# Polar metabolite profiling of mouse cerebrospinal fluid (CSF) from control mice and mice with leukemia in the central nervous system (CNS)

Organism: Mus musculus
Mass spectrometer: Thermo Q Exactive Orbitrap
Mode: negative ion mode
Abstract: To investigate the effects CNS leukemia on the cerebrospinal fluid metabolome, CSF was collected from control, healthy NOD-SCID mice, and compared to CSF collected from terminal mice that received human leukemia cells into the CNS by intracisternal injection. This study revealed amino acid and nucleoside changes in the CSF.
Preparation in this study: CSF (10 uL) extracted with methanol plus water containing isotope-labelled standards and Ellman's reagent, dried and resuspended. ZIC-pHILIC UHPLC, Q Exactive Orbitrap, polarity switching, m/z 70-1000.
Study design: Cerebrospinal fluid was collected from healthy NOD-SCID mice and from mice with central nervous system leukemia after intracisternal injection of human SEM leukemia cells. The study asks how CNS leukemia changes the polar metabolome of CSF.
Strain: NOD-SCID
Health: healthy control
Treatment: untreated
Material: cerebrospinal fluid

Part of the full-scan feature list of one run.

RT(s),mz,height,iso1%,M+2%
110,349.009,9.3e6,28,12
114,293.176,8.2e6,-,-
114,274.003,6.5e6,10,-
118,547.963,4.2e7,23,41
120,157.123,6.5e7,11,-
120,171.139,1.3e7,9,-
123,201.113,7.4e6,9,-
123,287.198,5.9e6,16,-
125,143.108,2.2e7,9,-
125,341.282,1.7e7,19,2
126,161.036,1.6e7,7,-
126,214.018,1.2e7,9,-
126,242.176,8.2e6,15,-
126,258.008,7.3e6,10,5
126,184.020,5.8e6,-,-
128,129.092,1.6e7,8,-
129,313.250,8.3e6,17,-
130,171.103,1.9e7,11,-
130,348.103,1.1e7,14,4
130,207.060,1.1e7,8,11
130,102.056,6.3e6,-,-
131,285.219,9.5e6,15,-
131,394.966,8.0e6,16,9
131,115.076,9.8e6,6,-
134,153.023,8.2e6,4,-
139,207.012,1.2e7,10,-
141,105.019,9.5e6,4,-
141,121.041,7.8e6,-,-
142,237.052,1.3e7,-,-
145,122.007,6.9e6,-,-
149,165.067,1.3e7,9,-
150,135.057,1.4e8,8,-
150,121.041,1.2e7,6,-
150,149.036,9.0e6,7,-
150,461.042,7.7e6,-,-
150,147.057,7.4e6,8,-
150,94.981,6.5e6,-,-
152,172.992,6.4e6,7,-
155,113.024,6.1e6,6,-
155,171.012,6.0e6,6,5
163,120.999,2.7e7,-,-
163,83.014,1.0e7,4,-
168,150.002,1.8e7,-,-
168,122.007,1.4e7,-,-
173,180.988,7.8e6,-,-
173,170.002,7.8e6,8,37
173,448.966,5.6e6,19,-
177,178.992,1.7e8,7,-
177,148.994,1.0e8,8,47
177,222.982,7.0e7,9,4
177,446.972,7.0e7,18,-
177,193.008,6.1e7,8,-
177,120.999,3.3e7,-,-
177,105.002,2.1e7,3,-
177,117.002,1.0e7,4,6
177,74.991,9.3e6,-,-
177,164.989,7.8e6,-,-
177,147.020,6.7e6,8,-
184,227.020,8.6e6,9,-
189,121.030,1.6e7,8,-
193,197.987,4.2e7,7,4
193,162.903,1.3e7,-,-
193,164.900,9.0e6,-,-
197,94.981,6.2e6,-,-
200,105.019,7.9e6,-,-
203,382.974,6.0e6,13,-
205,135.030,1.7e7,-,-
205,117.019,7.6e6,-,-
206,89.024,8.2e6,4,-
208,381.970,3.9e7,-,-
208,166.999,7.3e6,7,-
209,458.910,7.6e7,16,17
213,170.010,1.6e7,7,-
213,124.991,1.2e7,-,-
214,410.961,4.2e7,-,-
216,365.976,3.2e7,15,10
216,411.964,7.0e6,-,-
217,429.936,9.5e6,-,-
217,126.968,1.1e7,-,-
220,107.991,8.4e6,-,-
222,338.958,1.7e7,15,-
222,427.941,7.8e7,-,-
222,520.964,1.2e7,-,-
225,428.933,5.8e7,-,-
225,426.938,4.6e8,-,-
225,292.965,2.1e7,11,19
225,101.024,2.0e7,6,-
225,382.948,8.5e6,-,-
228,129.019,1.6e8,6,-
228,111.009,2.1e7,-,-
228,73.029,5.6e6,-,-
230,153.992,6.0e6,-,-
232,822.914,1.3e7,46,-
232,139.989,8.2e6,-,-
233,184.961,8.8e7,7,-
233,154.963,3.8e7,9,9
233,228.951,2.1e7,-,-
233,99.009,1.9e7,-,-
233,126.968,1.4e7,-,-
233,188.963,7.4e6,-,-
